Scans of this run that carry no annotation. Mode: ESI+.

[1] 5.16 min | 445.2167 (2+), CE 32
72.081 100, 129.103 91, 110.071 74, 84.045 71, 84.081 57, 86.097 43, 445.212 40, 226.121 35, 148.061 34, 88.039 31, 380.698 30, 70.029 27, 130.050 23, 145.061 21, 489.266 20, 240.134 19, 272.123 19, 244.129 19, 239.151 18, 118.086 18, 302.826 16, 361.215 16, 87.185 15, 110.971 14, 64.276 14, 87.056 13

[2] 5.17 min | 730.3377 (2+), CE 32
110.071 100, 129.103 54, 185.165 39, 860.102 37, 101.071 32, 156.076 32, 147.078 31, 860.431 29, 130.051 26, 673.094 26, 902.782 20, 213.098 20, 721.350 20, 189.089 20, 936.487 18, 213.162 17, 903.128 17, 672.859 16, 231.099 16, 161.094 15, 657.305 15, 903.465 13, 195.085 13, 677.341 13, 336.111 13, 897.453 13, 673.333 13, 209.098 12, 726.369 12, 284.160 12, 260.161 11, 102.056 11, 721.840 11, 203.101 11, 259.096 11, 241.084 10

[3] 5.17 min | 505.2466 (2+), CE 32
505.247 100, 70.065 45, 110.072 37, 129.102 28, 130.050 20, 147.076 19, 84.081 18, 84.044 18, 376.197 17, 201.123 16, 86.097 14, 490.221 14, 235.119 13, 207.123 12, 120.081 12, 517.270 12, 490.550 9, 231.113 8, 493.221 8, 101.071 8, 327.667 7, 187.071 7, 496.734 7, 643.785 7, 240.135 6, 332.193 6, 465.223 6, 204.098 5, 185.092 5, 186.090 5, 170.045 5, 332.660 5, 166.061 5, 116.071 5, 376.699 4, 678.300 4

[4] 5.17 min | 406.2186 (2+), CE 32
201.123 100, 110.071 47, 86.096 38, 583.320 23, 406.219 13, 284.172 11, 229.118 11, 156.077 8, 141.102 8, 183.113 8, 266.161 7, 156.103 7, 202.127 7, 88.039 7, 348.706 5, 129.102 5, 147.113 5, 584.321 5, 437.216 4, 251.152 4, 84.081 4, 468.294 4, 138.092 3, 184.096 3, 130.086 3, 159.077 3, 409.219 3, 164.082 3, 397.241 3, 292.163 3

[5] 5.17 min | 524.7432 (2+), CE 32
524.743 100, 110.071 57, 84.081 40, 129.102 36, 84.045 26, 518.588 22, 518.925 21, 86.097 17, 136.075 16, 509.740 13, 88.039 12, 512.922 11, 147.077 10, 133.061 10, 197.130 10, 130.050 10, 101.071 9, 502.265 9, 160.035 8, 195.087 8, 226.120 8, 512.591 8, 611.286 7, 515.728 7, 575.289 6, 996.501 6, 129.066 6, 607.298 6, 502.766 5, 655.847 5, 201.125 5, 225.094 5, 519.271 5, 481.244 5, 102.056 4, 105.067 4

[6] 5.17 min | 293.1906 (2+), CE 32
193.139 100, 293.192 98, 102.091 72, 202.108 64, 123.117 46, 193.641 25, 302.196 24, 145.051 20, 182.083 13, 239.609 13, 81.070 13, 402.210 12, 110.071 10, 84.081 10, 200.139 9, 247.110 8, 302.792 8, 206.150 8, 205.019 8, 216.206 8, 249.041 8, 62.061 7, 345.236 7, 269.085 7, 124.119 6, 203.109 6, 66.149 6

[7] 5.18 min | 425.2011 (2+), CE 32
416.189 100, 84.081 98, 416.683 95, 86.096 87, 302.626 82, 311.138 78, 367.677 65, 110.071 60, 201.122 59, 245.110 53, 302.130 51, 129.102 48, 361.145 45, 244.618 35, 147.113 34, 359.172 29, 130.087 26, 311.635 26, 358.673 21, 84.045 21, 253.624 20, 308.622 19, 361.653 18, 368.185 17, 328.120 17, 303.635 16, 388.163 15, 338.144 15, 352.145 13, 88.039 12, 73.156 12, 266.114 12, 92.112 11, 70.065 11

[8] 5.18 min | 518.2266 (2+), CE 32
110.071 100, 86.097 75, 129.102 59, 84.044 36, 84.081 35, 74.060 27, 161.093 25, 116.071 23, 567.254 23, 189.087 21, 643.276 19, 509.727 19, 695.352 15, 143.083 11, 173.130 11, 508.771 11, 201.124 10, 209.103 10, 101.071 10, 756.364 10, 399.163 10, 102.055 10, 72.081 9, 244.093 9, 348.179 9, 240.137 9, 245.077 8, 513.258 8, 225.099 8, 468.198 8, 461.203 8, 347.143 7, 306.156 7, 83.061 6, 381.152 6, 372.189 6

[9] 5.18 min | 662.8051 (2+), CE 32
136.076 100, 147.077 55, 234.109 51, 129.102 37, 130.050 32, 110.072 26, 221.093 26, 1091.501 18, 101.071 14, 102.055 14, 217.082 14, 975.470 13, 240.134 12, 355.162 11, 350.135 11, 576.297 11, 193.097 10, 704.358 10, 1178.540 10, 119.049 10, 148.077 9, 239.151 9, 653.796 8, 195.084 8, 1092.506 8, 187.072 7, 199.072 7, 226.120 7, 860.447 6, 654.300 6, 216.097 6, 465.158 6, 658.940 6, 337.149 5, 272.126 5, 552.760 5

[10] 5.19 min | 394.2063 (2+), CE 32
201.124 100, 559.296 45, 86.096 26, 460.226 11, 229.119 11, 88.039 9, 156.101 7, 120.081 7, 202.127 7, 183.113 6, 560.300 6, 84.080 6, 110.071 6, 70.065 6, 129.103 4, 141.102 4, 502.277 4, 112.086 3, 184.097 3, 58.710 3, 252.885 3, 186.620 2, 257.159 2, 176.559 2, 72.081 2, 84.043 2, 160.127 2, 155.117 2, 202.730 2, 70.976 2, 96.998 2

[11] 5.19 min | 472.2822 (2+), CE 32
86.097 100, 185.165 67, 129.102 35, 84.081 30, 731.407 29, 213.160 28, 72.081 27, 110.072 20, 147.076 18, 70.065 18, 84.044 15, 130.050 12, 216.098 11, 585.342 9, 732.400 8, 101.071 7, 186.123 7, 69.070 6, 660.377 5, 186.168 5, 105.066 5, 143.118 5, 197.129 5, 87.100 4, 130.087 4, 187.145 4, 260.160 4, 102.055 4, 239.150 4, 147.113 4, 169.133 4, 467.212 4, 129.066 3, 171.112 3, 226.117 3, 221.102 3

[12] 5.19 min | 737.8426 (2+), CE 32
715.850 100, 716.338 46, 185.092 15, 129.103 12, 110.071 8, 213.087 8, 552.294 7, 691.329 6, 576.308 5, 819.428 4, 609.802 4, 477.243 4, 610.295 3, 565.297 3, 355.164 3, 385.130 3, 694.363 3, 216.099 3, 947.479 3, 552.787 3, 239.152 2, 226.119 2, 240.134 2, 1218.576 2, 102.054 2

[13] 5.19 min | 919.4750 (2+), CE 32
919.481 100, 755.870 19, 756.360 12, 129.102 9, 197.129 9, 187.144 8, 215.139 8, 812.422 5, 1510.723 5, 910.971 5, 332.194 5, 261.156 4, 216.099 4, 310.213 3, 910.476 3, 756.849 3, 295.140 3, 747.354 3, 1511.723 3, 911.465 3, 675.378 3, 142.123 3, 313.150 2, 157.097 2, 258.108 2, 442.185 2, 746.867 2, 812.911 2, 225.097 2, 185.092 2, 241.081 2, 226.121 2, 460.294 2, 209.092 2, 240.089 2, 267.104 2

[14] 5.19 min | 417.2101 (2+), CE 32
110.071 100, 417.211 84, 201.124 39, 84.081 35, 129.103 30, 408.200 28, 366.129 28, 86.096 27, 156.077 20, 88.039 14, 130.086 13, 147.113 12, 266.162 11, 84.044 10, 72.080 10, 468.289 8, 284.171 8, 605.312 8, 302.776 7, 359.697 7, 408.700 7, 294.146 7, 70.065 6, 111.075 6, 281.602 5, 217.191 5, 58.362 5, 85.993 4

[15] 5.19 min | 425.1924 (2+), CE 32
425.191 100, 84.081 46, 416.186 41, 86.096 39, 311.137 34, 110.071 32, 416.675 28, 302.625 27, 367.677 23, 129.102 21, 302.130 20, 201.123 20, 84.044 16, 245.113 16, 361.144 16, 358.675 14, 70.065 11, 147.113 9, 417.179 9, 130.085 9, 156.078 8, 302.794 7, 72.080 7, 129.025 7, 407.669 6, 320.415 6, 245.614 6, 60.125 6

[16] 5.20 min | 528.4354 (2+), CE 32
110.072 100, 129.102 63, 84.081 50, 86.097 42, 84.044 35, 518.755 23, 120.081 22, 202.121 20, 136.077 20, 519.248 19, 226.122 12, 215.137 12, 525.257 10, 129.066 10, 101.072 10, 147.077 10, 197.129 9, 519.746 9, 111.076 9, 102.055 9, 130.087 9, 130.106 8, 156.079 8, 600.057 8, 599.804 8, 195.087 8, 525.060 7, 147.114 7, 648.325 7, 185.093 7, 431.272 7, 401.936 7, 524.873 7, 209.095 7, 264.248 7, 105.067 6

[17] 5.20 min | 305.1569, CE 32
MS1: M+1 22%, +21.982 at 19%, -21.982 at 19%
305.154 100, 218.868 14, 287.126 13, 220.883 8, 273.095 8, 67.934 5

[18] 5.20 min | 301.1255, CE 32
283.050 100, 285.027 73, 158.119 51, 267.017 33, 99.897 25

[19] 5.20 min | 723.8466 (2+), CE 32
723.848 100, 129.102 11, 110.072 10, 691.342 9, 576.317 9, 102.055 8, 552.292 7, 477.240 7, 819.438 6, 595.311 5, 401.135 5, 609.812 4, 355.169 4, 101.071 4, 239.151 4, 947.490 4, 240.137 3, 552.800 3, 714.850 3, 100.040 3, 229.083 3, 216.099 3, 390.213 3, 130.049 2, 226.119 2, 145.062 2, 578.278 2, 692.349 2, 465.744 2, 337.158 2, 272.128 2, 681.649 2, 284.085 2, 506.295 2, 126.056 2, 181.066 2

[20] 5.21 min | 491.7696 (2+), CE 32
116.071 100, 129.102 43, 491.769 38, 84.081 20, 70.065 18, 867.466 16, 86.096 15, 420.239 15, 240.134 11, 434.236 10, 229.154 7, 425.723 6, 754.381 6, 222.125 5, 186.087 5, 420.738 5, 411.728 4, 434.740 4, 195.112 4, 868.465 4, 152.144 3, 84.044 3, 117.074 3, 425.234 3, 628.340 3, 369.184 3, 378.720 3, 569.301 3, 130.106 3, 216.136 2, 297.158 2, 600.349 2, 755.376 2, 458.237 2

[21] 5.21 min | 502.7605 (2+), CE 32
502.760 100, 129.103 69, 116.071 36, 86.097 30, 84.081 26, 260.198 21, 70.065 18, 445.230 17, 431.232 15, 240.133 12, 110.072 11, 861.474 8, 84.044 6, 748.383 5, 222.125 5, 371.233 4, 889.458 4, 215.142 4, 445.733 4, 765.387 4, 72.081 4, 130.106 4, 138.053 4, 136.077 3, 243.177 3, 650.311 3, 493.745 3, 389.242 3, 130.051 3, 147.113 3, 243.127 3, 101.072 3, 436.217 3, 494.246 3, 651.337 3, 187.143 3

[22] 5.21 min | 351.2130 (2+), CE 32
72.081 100, 261.156 60, 129.102 46, 197.129 45, 360.224 42, 86.096 35, 459.291 28, 215.140 25, 147.113 22, 230.149 17, 226.118 17, 84.081 16, 84.045 16, 130.087 13, 209.092 13, 244.129 13, 171.149 13, 324.192 10, 243.140 8, 199.145 7, 225.125 7, 296.198 7, 361.229 7, 102.055 6, 214.119 6, 198.132 6, 141.067 6, 325.193 6, 262.159 5, 55.055 5, 460.298 5, 184.109 5, 129.067 4, 185.167 3, 230.651 3, 197.167 3

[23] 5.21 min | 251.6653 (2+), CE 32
86.096 100, 129.102 63, 240.134 32, 84.081 14, 371.229 13, 389.239 12, 69.070 11, 222.124 7, 258.144 6, 260.198 5, 251.666 5, 87.100 4, 241.138 3, 130.105 3, 138.053 3, 147.113 3, 154.084 2, 372.231 2, 276.156 2

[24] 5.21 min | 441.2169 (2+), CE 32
441.217 100, 70.065 43, 129.102 42, 120.081 32, 231.113 30, 84.081 28, 110.071 23, 312.167 22, 235.119 18, 389.215 12, 204.134 12, 207.124 11, 432.706 11, 266.138 8, 493.219 7, 166.061 7, 186.091 7, 84.045 7, 526.275 7, 195.084 7, 465.226 7, 303.656 6, 678.305 5, 240.133 5, 263.639 5, 303.162 5, 312.668 4, 395.188 4, 187.106 3, 550.242 3, 162.102 3, 86.096 3, 372.188 3, 305.136 3, 259.108 3, 232.116 3

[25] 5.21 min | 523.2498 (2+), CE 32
629.264 100, 406.207 91, 207.098 63, 189.087 47, 120.066 46, 839.402 39, 363.663 34, 406.708 32, 515.222 23, 630.270 20, 463.721 20, 87.055 19, 355.148 19, 102.055 18, 183.149 17, 216.098 17, 171.077 17, 244.092 16, 315.137 15, 612.238 15, 601.272 14, 811.408 13, 86.096 13, 397.694 13, 840.398 12, 88.039 11, 420.205 10, 364.163 10, 505.238 10, 349.664 9, 226.083 9, 455.206 8, 255.110 8, 112.087 8, 130.050 8, 74.060 8

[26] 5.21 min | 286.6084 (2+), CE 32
130.065 100, 255.094 54, 110.071 52, 156.078 42, 188.072 41, 263.606 39, 206.092 37, 159.091 36, 225.098 25, 70.029 20, 164.082 17, 255.591 16, 208.073 15, 253.094 15, 170.060 13, 235.084 12, 302.776 12, 254.602 12, 286.608 11, 74.024 10, 274.122 10, 70.065 10, 207.088 9, 236.067 8, 368.129 8, 148.815 8, 131.067 7, 63.834 7

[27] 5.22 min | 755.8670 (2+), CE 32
755.871 100, 129.102 12, 110.072 8, 747.358 8, 746.873 5, 261.156 5, 216.098 4, 747.848 4, 332.195 4, 157.097 3, 295.141 3, 105.066 3, 226.121 3, 682.818 3, 675.377 2, 812.440 2, 147.113 2, 258.109 2, 185.092 2, 241.082 2, 313.150 2, 683.308 2, 442.183 2, 209.092 2, 240.090 2, 130.087 2, 691.818 2, 267.104 2, 836.367 1, 221.102 1, 244.129 1, 249.098 1, 460.295 1, 225.096 1, 941.471 1, 167.083 1

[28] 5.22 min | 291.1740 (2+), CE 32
86.096 100, 259.115 47, 110.071 42, 269.161 30, 468.256 16, 218.866 13, 157.134 12, 249.098 12, 380.194 9, 337.157 9, 185.127 7, 379.207 7, 221.104 6, 469.257 6, 251.151 5, 223.154 4, 220.120 4, 156.076 4, 87.100 4, 319.150 4, 397.217 3, 84.080 3, 166.324 3, 496.805 3, 201.012 3, 149.323 3, 100.463 3, 134.355 3, 302.800 3

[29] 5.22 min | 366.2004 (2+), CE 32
129.102 100, 131.082 66, 86.096 60, 366.202 54, 84.081 46, 242.113 39, 260.196 24, 132.102 24, 214.119 23, 357.689 19, 490.285 19, 240.135 14, 84.045 14, 348.682 13, 87.055 11, 155.082 9, 357.196 9, 86.060 9, 138.056 9, 60.045 8, 110.072 8, 335.175 7, 358.190 7, 72.081 7, 309.661 7, 181.062 7, 68.050 6, 203.104 6, 70.029 6, 168.067 5, 618.314 5, 325.151 5, 349.175 5, 130.106 5, 147.115 5, 231.100 5

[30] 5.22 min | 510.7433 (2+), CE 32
510.744 100, 110.072 26, 462.218 18, 84.081 17, 86.096 15, 439.212 15, 129.102 13, 396.672 10, 501.744 9, 84.045 8, 453.212 7, 382.672 7, 462.717 7, 120.081 6, 506.002 5, 506.257 5, 166.062 4, 430.212 4, 439.719 4, 382.164 4, 502.240 4, 405.673 4, 501.497 4, 302.807 4, 397.168 4, 277.119 3, 326.148 3, 406.168 3, 381.668 3, 367.663 3, 261.155 3, 424.209 3, 187.144 3, 453.720 3, 83.061 3, 525.247 3

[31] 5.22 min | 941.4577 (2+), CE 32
941.444 100, 877.399 14, 868.885 9, 877.896 9, 932.931 6, 932.431 5, 869.398 5, 919.430 2, 933.408 2, 763.390 2, 868.398 2, 1048.466 2, 834.396 2, 1020.471 1, 820.373 1, 919.910 1, 617.310 1, 855.382 1, 719.366 1, 923.427 1, 923.902 1, 931.457 1, 720.333 1, 797.375 1, 811.362 1, 859.869 1, 235.338 1, 590.305 1, 791.389 1, 847.409 1, 706.318 1, 835.403 1, 235.471 1, 235.392 1, 197.128 1, 634.334 1

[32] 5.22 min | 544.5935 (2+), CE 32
522.293 100, 129.102 88, 155.118 55, 522.793 53, 84.081 41, 110.072 34, 86.096 28, 284.160 25, 147.076 22, 513.294 21, 84.044 21, 186.124 21, 267.136 20, 130.049 18, 110.097 18, 266.154 16, 234.107 14, 397.243 14, 647.339 13, 419.223 13, 185.166 13, 513.781 12, 536.226 12, 760.411 10, 215.140 8, 548.267 8, 102.055 8, 101.071 8, 156.077 8, 523.284 7, 136.078 7, 379.236 7, 243.137 6, 496.316 6, 514.237 6, 315.166 6

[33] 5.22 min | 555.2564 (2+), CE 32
110.072 100, 539.969 76, 227.139 54, 129.102 46, 156.077 45, 187.144 40, 540.299 36, 86.096 36, 84.081 28, 112.112 25, 682.385 16, 539.656 16, 668.654 16, 84.044 15, 668.321 15, 201.124 15, 101.071 13, 228.143 13, 540.629 12, 534.295 11, 209.129 11, 147.076 11, 255.134 10, 114.055 10, 136.075 9, 533.964 9, 130.050 8, 668.974 8, 111.075 7, 267.110 7, 501.755 7, 682.891 6, 249.097 6, 369.176 6, 625.370 6, 186.088 6

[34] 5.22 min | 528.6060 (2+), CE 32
110.071 100, 129.102 42, 84.081 35, 86.097 31, 84.044 26, 120.081 24, 101.071 12, 202.118 11, 518.747 11, 519.235 11, 136.075 8, 111.075 8, 240.135 8, 195.086 7, 186.088 7, 83.060 7, 129.067 7, 235.120 6, 216.096 6, 105.066 6, 185.093 6, 586.613 6, 428.234 6, 197.131 5, 130.067 5, 88.040 5, 319.135 5, 590.347 5, 209.093 5, 249.099 5, 304.105 5, 145.098 5, 421.712 4, 156.077 4, 485.717 4, 157.099 4

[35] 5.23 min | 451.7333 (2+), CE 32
130.066 100, 201.124 56, 86.096 51, 110.072 33, 70.065 28, 170.061 24, 84.081 22, 129.102 19, 88.039 15, 84.044 10, 131.068 9, 311.092 9, 532.196 8, 159.092 8, 156.103 7, 130.045 7, 187.142 6, 523.188 6, 437.171 6, 445.847 6, 431.169 6, 229.115 6, 417.662 5, 353.192 5, 311.593 5, 175.120 5, 69.070 5, 70.029 5, 591.293 5, 506.178 5, 276.164 5, 87.057 4

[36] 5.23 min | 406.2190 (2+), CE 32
201.123 100, 110.071 53, 86.096 39, 582.337 16, 284.172 16, 88.039 13, 229.119 13, 266.161 10, 202.126 9, 183.112 8, 141.102 8, 156.102 8, 84.081 8, 147.113 8, 156.076 8, 468.294 7, 129.102 7, 251.150 6, 348.213 6, 158.092 5, 583.335 5, 130.087 5, 87.056 5, 397.246 5, 186.087 5, 565.309 5, 138.092 4, 291.670 4, 184.094 4, 436.228 3, 70.029 3, 322.186 3, 343.161 3, 223.155 2, 299.171 2, 87.100 2

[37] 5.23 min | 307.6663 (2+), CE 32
93.070 100, 70.065 88, 107.086 81, 151.112 58, 250.653 57, 133.103 55, 290.144 54, 120.081 53, 272.132 52, 66.669 44, 431.161 44

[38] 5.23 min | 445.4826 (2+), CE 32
84.081 100, 129.102 68, 110.072 65, 86.097 61, 84.044 54, 70.065 53, 88.040 44, 201.123 41, 440.516 37, 87.055 28, 130.087 27, 147.112 23, 120.594 23, 274.311 21, 148.846 19, 68.562 17, 197.509 17, 64.890 17

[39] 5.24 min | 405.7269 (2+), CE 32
201.123 100, 110.071 50, 405.727 43, 86.097 38, 582.336 19, 284.172 15, 88.039 13, 229.118 12, 266.161 9, 141.102 9, 147.113 8, 156.077 8, 183.114 8, 468.293 8, 202.127 7, 348.214 7, 84.081 7, 156.103 7, 129.102 6, 87.055 6, 251.150 5, 158.093 5, 397.248 5, 186.088 5, 130.086 5, 565.312 5, 583.335 4, 138.091 3, 396.721 3, 70.029 3, 184.095 3, 436.230 3, 291.673 3, 343.164 3, 322.188 3, 299.173 3

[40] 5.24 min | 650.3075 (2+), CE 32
650.308 100, 201.123 34, 110.071 19, 641.799 8, 590.341 8, 641.302 7, 253.093 7, 421.717 7, 586.261 6, 705.368 5, 462.245 5, 842.429 5, 536.253 5, 577.266 5, 156.102 5, 229.118 5, 592.795 4, 141.102 3, 586.762 3, 175.119 3, 129.102 3, 714.333 2, 130.065 2, 1071.497 2, 710.278 2, 536.753 2, 642.297 2, 183.113 2, 202.127 2, 422.219 2, 404.262 2, 357.669 2, 593.291 2, 276.167 2, 112.087 2, 472.205 2

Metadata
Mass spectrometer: Thermo Q Exactive HF-X Orbitrap
Run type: pooled QC
This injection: material: Seminal plasma; chromatography: Reversed phase; Acquity UPLC HSS T3 C18 (100 x 2.1mm, 1.8um)
Study: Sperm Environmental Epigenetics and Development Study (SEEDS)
